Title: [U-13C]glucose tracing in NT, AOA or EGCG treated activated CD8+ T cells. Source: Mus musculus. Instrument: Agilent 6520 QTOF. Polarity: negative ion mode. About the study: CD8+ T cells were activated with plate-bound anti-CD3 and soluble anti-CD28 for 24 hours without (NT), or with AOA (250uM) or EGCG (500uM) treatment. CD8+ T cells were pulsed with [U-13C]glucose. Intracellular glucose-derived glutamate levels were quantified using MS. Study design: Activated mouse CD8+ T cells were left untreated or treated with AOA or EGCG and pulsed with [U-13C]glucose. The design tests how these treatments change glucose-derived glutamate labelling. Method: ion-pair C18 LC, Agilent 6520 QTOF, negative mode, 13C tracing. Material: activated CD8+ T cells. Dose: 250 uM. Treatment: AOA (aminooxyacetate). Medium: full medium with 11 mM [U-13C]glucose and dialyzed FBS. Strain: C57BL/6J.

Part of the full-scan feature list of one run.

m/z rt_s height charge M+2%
447.012 85 1.3e3 - -
475.005 85 1.3e3 - -
481.006 85 1.3e3 - -
465.007 85 1.3e3 - -
443.004 85 1.3e3 - -
463.010 85 1.2e3 - -
303.001 85 1.2e3 - -
499.012 85 1.2e3 - -
291.005 85 2.2e3 - -
391.001 85 2.0e3 - -
251.001 85 1.8e3 - -
387.008 85 1.6e3 - -
349.001 85 1.6e3 - -
505.008 85 1.4e3 - -
473.005 85 1.4e3 - -
449.011 85 1.4e3 - -
457.007 85 1.4e3 - -
365.009 85 1.4e3 - -
299.000 85 1.4e3 - -
489.006 85 1.4e3 - -
445.009 85 1.3e3 - -
471.008 85 1.3e3 - -
347.001 85 1.3e3 - -
367.005 85 1.2e3 - -
287.004 85 1.2e3 - -
329.003 85 1.2e3 - -
515.011 85 1.2e3 - -
485.008 85 1.1e3 - -
379.001 85 2.0e3 - -
351.001 85 2.0e3 - -
327.000 85 1.7e3 - -
409.000 85 1.3e3 - -
315.003 85 1.3e3 - -
413.007 85 1.3e3 - -
346.178 85 1.3e3 - -
293.001 85 1.2e3 - -
443.011 85 1.2e3 - -
361.001 85 2.8e3 - -
357.001 85 1.9e3 - -
363.003 85 1.7e3 - -
328.996 85 1.5e3 - -
371.015 85 1.4e3 - -
327.237 86 2.0e3 - -
255.234 87 2.9e3 1 -
297.244 88 2.6e3 1 -
105.991 88 2.0e3 - -
261.135 89 1.5e3 - -
185.081 89 4.6e3 - -
268.998 89 1.4e3 - -
296.999 89 1.2e3 - -
281.001 89 1.6e3 - -
269.212 89 1.3e3 - -
346.871 90 2.0e3 - -
407.258 90 1.5e3 - -
349.002 90 1.4e3 - -
531.010 90 1.3e3 - -
457.009 90 1.5e3 - -
443.010 90 1.4e3 - -
268.995 90 2.6e3 - -
262.999 90 1.6e3 - -
234.992 90 1.6e3 - -
447.014 90 1.3e3 - -
495.009 90 1.2e3 - -
499.016 90 1.2e3 - -
238.988 91 2.4e3 - -
328.997 91 1.7e3 - -
453.009 91 1.7e3 - -
415.007 91 1.6e3 - -
429.009 91 1.5e3 - -
409.008 91 1.4e3 - -
537.015 91 1.3e3 - -
485.013 91 1.2e3 - -
252.999 91 1.2e3 - -
523.005 91 1.2e3 - -
471.006 91 1.9e3 - -
105.994 91 1.5e3 - -
491.008 91 1.4e3 - -
501.016 91 1.3e3 - -
277.144 91 4.0e3 1 -
160.841 91 2.0e3 - -
431.009 91 2.0e3 - -
318.997 91 1.9e3 - -
409.002 91 1.7e3 - -
260.996 91 1.6e3 - -
313.001 91 1.5e3 - -
197.807 91 4.6e3 - -
246.998 91 2.2e3 - -
244.995 91 2.1e3 - -
387.007 91 2.0e3 - -
162.838 91 2.0e3 - -
397.005 91 1.9e3 - -
411.002 91 1.8e3 - -
381.004 91 1.7e3 - -
256.997 91 1.6e3 - -
519.013 91 1.4e3 - -
427.005 91 1.4e3 - -
495.014 91 1.2e3 - -
271.010 91 1.1e3 - -
195.810 92 4.3e3 - -
323.004 92 3.0e3 - -
